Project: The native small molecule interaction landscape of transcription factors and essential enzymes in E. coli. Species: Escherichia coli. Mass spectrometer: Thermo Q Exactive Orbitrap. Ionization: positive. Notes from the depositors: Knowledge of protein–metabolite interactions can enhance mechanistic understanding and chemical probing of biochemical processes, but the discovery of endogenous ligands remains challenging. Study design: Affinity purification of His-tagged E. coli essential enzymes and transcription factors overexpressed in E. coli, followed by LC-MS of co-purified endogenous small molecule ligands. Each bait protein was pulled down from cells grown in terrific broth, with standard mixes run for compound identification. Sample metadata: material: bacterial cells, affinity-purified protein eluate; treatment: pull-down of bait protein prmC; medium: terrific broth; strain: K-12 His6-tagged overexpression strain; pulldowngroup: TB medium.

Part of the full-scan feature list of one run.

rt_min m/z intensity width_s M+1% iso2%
0.98 263.109 7.0e5 6 - -
0.98 141.102 3.9e5 11 - -
0.98 289.125 3.5e5 8 - -
1.00 140.104 1.5e7 16 7 -
1.00 292.875 1.4e7 6 - -
1.00 226.904 7.7e6 6 - -
1.00 294.872 4.4e6 5 - -
1.00 186.911 3.9e6 6 - -
1.00 350.834 3.6e6 5 - -
1.00 334.865 2.1e6 5 - -
1.00 228.901 2.1e6 5 - -
1.00 200.125 1.8e6 6 - -
1.00 245.099 1.7e6 7 - -
1.00 354.876 1.2e6 5 - -
1.00 500.858 1.1e6 4 - -
1.00 120.940 1.1e6 5 - -
1.00 203.088 1.0e6 6 - -
1.00 188.909 9.5e5 5 - -
1.00 189.073 7.8e5 5 - -
1.00 409.990 7.6e5 4 - -
1.00 142.948 7.0e5 8 - -
1.00 279.080 6.9e5 5 - -
1.00 272.891 6.5e5 4 - -
1.00 291.140 5.5e5 8 - -
1.00 356.872 5.5e5 5 - -
1.00 416.876 5.5e5 4 - -
1.00 462.837 5.1e5 5 - -
1.00 267.081 4.1e5 5 - -
1.00 277.125 3.5e5 5 - -
1.00 518.799 3.1e5 4 - -
1.00 321.151 2.7e5 5 - -
1.00 151.034 2.7e5 7 - -
1.00 314.055 2.3e5 9 - -
1.00 159.062 2.1e5 7 - -
1.00 181.100 2.0e5 6 - -
1.00 524.837 2.0e5 5 - -
1.02 332.868 6.9e6 5 - -
1.02 398.839 5.9e6 5 - -
1.02 438.832 3.3e6 5 - -
1.02 376.858 2.6e6 5 - -
